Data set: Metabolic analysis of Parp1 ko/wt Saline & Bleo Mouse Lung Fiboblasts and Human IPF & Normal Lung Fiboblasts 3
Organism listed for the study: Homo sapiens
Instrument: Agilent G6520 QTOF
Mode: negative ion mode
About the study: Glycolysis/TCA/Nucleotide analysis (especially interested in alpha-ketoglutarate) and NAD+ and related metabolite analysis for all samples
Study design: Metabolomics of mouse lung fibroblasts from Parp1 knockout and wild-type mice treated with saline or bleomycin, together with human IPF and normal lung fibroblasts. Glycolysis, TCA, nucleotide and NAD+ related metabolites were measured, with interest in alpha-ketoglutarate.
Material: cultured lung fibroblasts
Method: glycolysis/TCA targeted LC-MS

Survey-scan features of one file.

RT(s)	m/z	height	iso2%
1959	325.016	9.6e2	-
1959	176.987	9.0e2	-
1959	196.903	7.8e2	-
1959	239.059	7.3e2	-
1959	757.979	6.8e2	-
1960	723.493	6.8e2	-
1960	286.906	5.0e2	-
1961	191.019	5.3e2	-
1962	181.007	6.8e2	-
1962	726.506	6.3e2	-
1962	242.174	6.3e2	-
1963	269.243	1.1e3	-
1963	152.934	6.5e2	-
1964	197.809	5.0e2	-
1965	711.475	6.1e2	-
1965	135.034	6.1e2	-
1965	173.958	5.6e2	-
1965	330.974	4.9e2	-
1966	345.088	9.2e2	-
1966	171.102	8.9e2	-
1966	195.810	6.9e2	-
1966	388.130	6.2e2	-
1966	723.483	6.1e2	-
1966	249.161	5.7e2	-
1966	1005.009	5.3e2	-
1966	1036.063	5.1e2	-
1967	593.976	6.1e2	-
1967	230.983	4.9e2	-
1968	1007.998	1.1e3	-
1968	271.085	9.7e2	-
1968	978.974	8.5e2	-
1968	262.060	8.2e2	-
1968	711.964	5.3e2	-
1969	195.034	7.4e2	-
1969	693.965	6.9e2	-
1969	183.006	6.9e2	-
1969	192.955	5.7e2	-
1969	158.080	4.9e2	-
1970	158.123	5.8e2	-
1971	211.064	7.1e2	-
1971	736.482	6.1e2	-
1972	130.088	6.9e2	-
1973	737.494	5.7e2	-
1973	723.977	5.5e2	-
1973	277.049	4.9e2	-
1974	417.071	8.2e2	-
1974	113.020	5.3e2	-
1975	417.075	7.8e2	-
1975	195.031	6.4e2	-
1975	271.088	6.1e2	-
1975	250.978	5.6e2	-
1975	310.991	5.6e2	-
1975	138.892	5.1e2	-
1976	1036.051	5.4e2	-
1976	152.936	5.2e2	-
1976	593.981	5.2e2	-
1976	305.250	5.0e2	-
1977	269.247	9.1e2	-
1977	209.068	7.1e2	-
1977	225.074	6.5e2	-
1978	723.480	5.0e2	-
1979	347.088	5.5e2	-
1979	249.974	5.3e2	-
1980	286.102	7.2e2	-
1980	713.490	5.5e2	-
1980	711.972	5.3e2	-
1980	341.006	5.0e2	-
1981	235.181	1.0e3	-
1981	158.083	5.3e2	-
1981	1010.023	5.2e2	-
1982	269.241	5.7e2	-
1983	345.089	9.5e2	-
1983	262.064	7.4e2	-
1983	265.148	6.8e2	-
1983	242.218	4.9e2	-
1984	250.038	6.9e2	-
1985	112.985	6.4e2	-
1985	116.072	6.0e2	-
1986	712.486	5.2e2	-
1987	1046.007	1.1e3	-
1987	999.018	1.1e3	-
1987	150.934	8.8e2	-
1987	481.963	8.5e2	-
1987	242.174	8.3e2	-
1987	969.003	8.1e2	-
1987	994.029	7.3e2	-
1987	209.071	7.2e2	-
1987	709.943	7.2e2	-
1987	347.008	7.1e2	-
1987	303.233	6.6e2	-
1987	1006.970	5.9e2	-
1987	1177.233	5.8e2	-
1987	1022.040	5.6e2	-
1987	469.948	5.3e2	-
1987	952.023	5.2e2	-
1987	1015.975	5.0e2	-
1988	195.034	7.0e2	-
1988	183.003	6.5e2	-
1988	174.951	5.6e2	-
1989	884.007	8.0e2	-
1989	299.002	7.4e2	-
1989	197.805	5.6e2	-
1990	724.985	7.1e2	-
1990	388.128	6.4e2	-
1990	286.909	5.8e2	-
1990	138.890	4.9e2	-
1991	897.022	8.8e2	-
1991	339.028	7.9e2	-
1991	293.176	5.9e2	-
1991	312.906	5.2e2	-
1992	211.066	6.2e2	-
1993	177.037	8.1e2	-
1993	709.935	5.2e2	-
1993	959.248	5.1e2	-
1993	699.471	4.9e2	-
1994	711.480	5.8e2	-
1994	250.036	5.7e2	-
1994	303.228	5.6e2	-
1994	723.490	5.5e2	-
1995	151.055	6.3e2	-
1995	960.984	6.2e2	-
1995	1036.062	5.2e2	-
1996	262.060	8.9e2	-
1996	249.976	6.4e2	-
1996	701.494	5.0e2	-
1997	726.509	5.4e2	-
1997	116.071	5.0e2	-
1998	196.903	7.0e2	-
1998	423.089	6.2e2	-
1999	276.048	5.1e2	-
2000	195.809	5.8e2	-
2000	195.032	4.9e2	-
2001	232.925	9.5e2	-
2002	593.976	6.3e2	-
2002	330.918	5.5e2	-
2003	796.020	9.9e2	-
2003	884.004	8.6e2	-
2003	298.999	7.8e2	-
2003	725.507	7.4e2	-
2003	757.980	7.2e2	-
2003	165.039	7.0e2	-
2003	828.988	6.9e2	-
2003	603.960	6.8e2	-
2003	487.297	5.6e2	-
2003	1036.053	5.0e2	-
2004	183.006	6.2e2	-
2005	316.062	8.9e2	-
2005	113.018	6.2e2	-
2005	310.983	5.0e2	-
2006	183.003	6.5e2	-
2006	286.100	6.2e2	-
2007	305.016	9.0e2	-
2007	999.011	6.7e2	-
2008	258.921	1.0e3	-
2009	347.007	7.1e2	-
2009	187.096	6.6e2	-
2009	608.606	5.1e2	-
2010	325.014	8.8e2	-
2010	174.987	8.3e2	-
2010	209.067	6.8e2	-
2010	293.176	6.7e2	-
2011	158.123	5.1e2	-
2012	712.488	6.8e2	-
2012	225.078	6.6e2	-
2012	303.231	5.9e2	-
2013	190.010	5.0e2	-
2014	725.995	7.4e2	-
2014	608.100	7.0e2	-
2015	277.049	7.3e2	-
2016	982.292	6.7e2	-
2016	174.953	6.2e2	-
2017	150.938	7.6e2	-
2017	197.806	7.4e2	-
2017	209.070	6.6e2	-
2017	134.998	6.0e2	-
2017	858.968	5.0e2	-
2018	271.084	8.2e2	-
2018	242.175	6.3e2	-
2019	305.021	7.9e2	-
2019	298.999	7.7e2	-
2019	276.050	6.5e2	-
2019	390.823	5.1e2	-
2020	195.035	8.0e2	-
2020	174.991	7.2e2	-
2020	329.090	7.1e2	-
2020	138.019	5.9e2	-
2020	181.006	5.2e2	-
2021	265.145	7.0e2	-
2021	313.080	5.3e2	-
2022	192.956	5.6e2	-
2023	1008.006	9.6e2	-
2023	269.244	9.1e2	-
2023	135.041	5.6e2	-
2024	199.169	8.7e2	-
2024	150.934	7.8e2	-
2024	999.022	6.7e2	-
2024	469.944	5.2e2	-
2024	882.025	4.9e2	-
2025	250.036	8.3e2	-
2025	276.045	5.1e2	-
